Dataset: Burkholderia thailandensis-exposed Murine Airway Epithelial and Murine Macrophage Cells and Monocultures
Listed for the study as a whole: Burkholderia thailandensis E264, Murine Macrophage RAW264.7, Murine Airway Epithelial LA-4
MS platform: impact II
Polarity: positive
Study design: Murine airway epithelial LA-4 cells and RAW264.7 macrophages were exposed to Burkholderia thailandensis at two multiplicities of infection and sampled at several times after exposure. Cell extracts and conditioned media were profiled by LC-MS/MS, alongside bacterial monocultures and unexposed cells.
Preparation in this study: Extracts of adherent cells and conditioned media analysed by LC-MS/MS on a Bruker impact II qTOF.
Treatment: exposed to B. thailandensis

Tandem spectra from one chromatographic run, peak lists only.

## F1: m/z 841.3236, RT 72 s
253.131 (5), 533.205 (22), 763.349 (14), 841.325 (100)

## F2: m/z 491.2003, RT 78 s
114.036 (15), 144.065 (6), 160.042 (100), 162.076 (16), 176.070 (18), 217.063 (14), 289.138 (18), 307.151 (10), 335.106 (6), 482.196 (5), 491.200 (30)

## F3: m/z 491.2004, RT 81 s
91.054 (3), 114.037 (19), 144.066 (8), 160.042 (100), 162.076 (17), 176.070 (18), 217.063 (15), 289.139 (17), 307.149 (13), 335.107 (5), 491.201 (21)

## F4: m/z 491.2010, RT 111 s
114.036 (12), 144.064 (7), 160.042 (100), 162.076 (18), 176.070 (16), 217.064 (11), 289.139 (14), 491.202 (22)

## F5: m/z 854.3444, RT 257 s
147.091 (57), 160.041 (4), 359.100 (41), 678.291 (100)

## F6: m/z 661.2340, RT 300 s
128.052 (11), 174.058 (45), 177.102 (8), 263.121 (7), 309.126 (100), 311.125 (4), 353.116 (19)

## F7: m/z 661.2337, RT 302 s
128.052 (10), 174.058 (39), 177.103 (7), 309.126 (100), 353.117 (16)

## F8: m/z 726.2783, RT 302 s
100.039 (3), 116.070 (16), 160.042 (52), 174.058 (48), 177.102 (8), 253.131 (66), 309.127 (45), 331.109 (32), 353.116 (100), 375.099 (76)

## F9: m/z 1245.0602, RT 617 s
102.054 (28), 312.119 (89), 315.169 (27), 441.164 (100), 528.193 (27), 755.321 (29)

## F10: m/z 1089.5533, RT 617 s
86.096 (75), 102.055 (55), 120.080 (100), 173.128 (60), 201.123 (78), 216.097 (96), 259.093 (63), 288.155 (56), 312.120 (88), 329.183 (41), 379.165 (40), 441.162 (69), 482.306 (29), 1087.684 (52)

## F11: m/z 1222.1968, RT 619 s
183.075 (1), 259.092 (3), 312.118 (5), 413.166 (1), 441.161 (11), 528.194 (5), 624.228 (5), 642.236 (6), 755.321 (11), 883.380 (1), 1065.479 (1), 1217.338 (1), 1219.770 (5), 1220.198 (3), 1222.201 (100)

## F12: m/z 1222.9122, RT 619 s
102.054 (14), 259.092 (27), 312.119 (45), 385.231 (12), 423.150 (13), 441.162 (100), 528.195 (50), 624.226 (53), 642.237 (50), 755.323 (99), 1065.481 (8), 1214.299 (10), 1217.336 (13), 1219.767 (37)

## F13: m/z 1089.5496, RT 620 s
86.096 (38), 102.054 (37), 120.080 (100), 173.128 (46), 201.123 (55), 216.097 (89), 259.092 (47), 288.155 (47), 312.119 (63), 441.160 (60), 1087.685 (43)

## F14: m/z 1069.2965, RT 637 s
86.096 (73), 120.080 (93), 173.127 (75), 201.123 (54), 216.098 (100), 241.082 (61), 259.093 (58), 312.120 (79), 329.183 (35), 379.162 (32), 441.163 (63)

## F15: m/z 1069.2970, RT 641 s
84.044 (41), 101.070 (53), 120.079 (88), 173.128 (54), 201.122 (55), 216.098 (100), 259.093 (48), 288.154 (41), 312.118 (74), 379.161 (33), 441.162 (56)

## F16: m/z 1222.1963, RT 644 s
441.160 (100), 755.323 (61), 1219.768 (58)

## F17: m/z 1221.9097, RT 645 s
86.095 (27), 102.054 (32), 201.122 (26), 216.097 (48), 288.155 (61), 312.120 (74), 385.233 (30), 441.163 (100)

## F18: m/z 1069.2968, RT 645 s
72.080 (26), 86.095 (59), 120.080 (100), 173.128 (60), 201.124 (66), 216.097 (95), 241.081 (51), 288.154 (53), 312.120 (43)

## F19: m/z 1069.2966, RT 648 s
86.095 (65), 120.080 (88), 173.127 (52), 201.123 (83), 216.097 (100), 288.159 (40), 312.120 (72)

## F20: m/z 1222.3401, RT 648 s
441.162 (100)

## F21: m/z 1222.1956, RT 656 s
441.160 (8), 1219.913 (7), 1222.199 (100)

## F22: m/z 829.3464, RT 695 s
195.062 (5), 281.100 (14), 367.136 (12), 467.189 (12), 471.185 (5), 829.346 (100)

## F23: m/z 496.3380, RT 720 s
104.106 (48), 124.999 (14), 184.073 (100), 313.273 (4), 496.340 (67)

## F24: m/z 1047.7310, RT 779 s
104.106 (47), 184.073 (60), 506.361 (7), 524.371 (100), 1047.736 (70)

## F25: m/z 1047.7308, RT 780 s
104.106 (56), 184.073 (71), 258.110 (2), 506.360 (8), 524.371 (100), 1047.735 (73)

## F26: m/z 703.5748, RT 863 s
86.096 (5), 162.076 (11), 184.073 (100), 703.574 (10)

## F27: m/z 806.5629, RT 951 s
86.095 (20), 146.981 (72), 184.073 (100), 601.519 (4), 623.502 (9), 806.567 (60)

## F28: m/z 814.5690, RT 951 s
86.095 (11), 184.073 (100), 755.499 (4), 812.613 (8), 814.571 (29)

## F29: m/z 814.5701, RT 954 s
86.096 (11), 184.073 (100), 755.498 (3), 812.612 (8), 814.570 (28)

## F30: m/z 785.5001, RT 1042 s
86.096 (4), 146.981 (5), 184.073 (100), 315.105 (21), 333.114 (2), 493.386 (10), 559.310 (4), 785.501 (49)
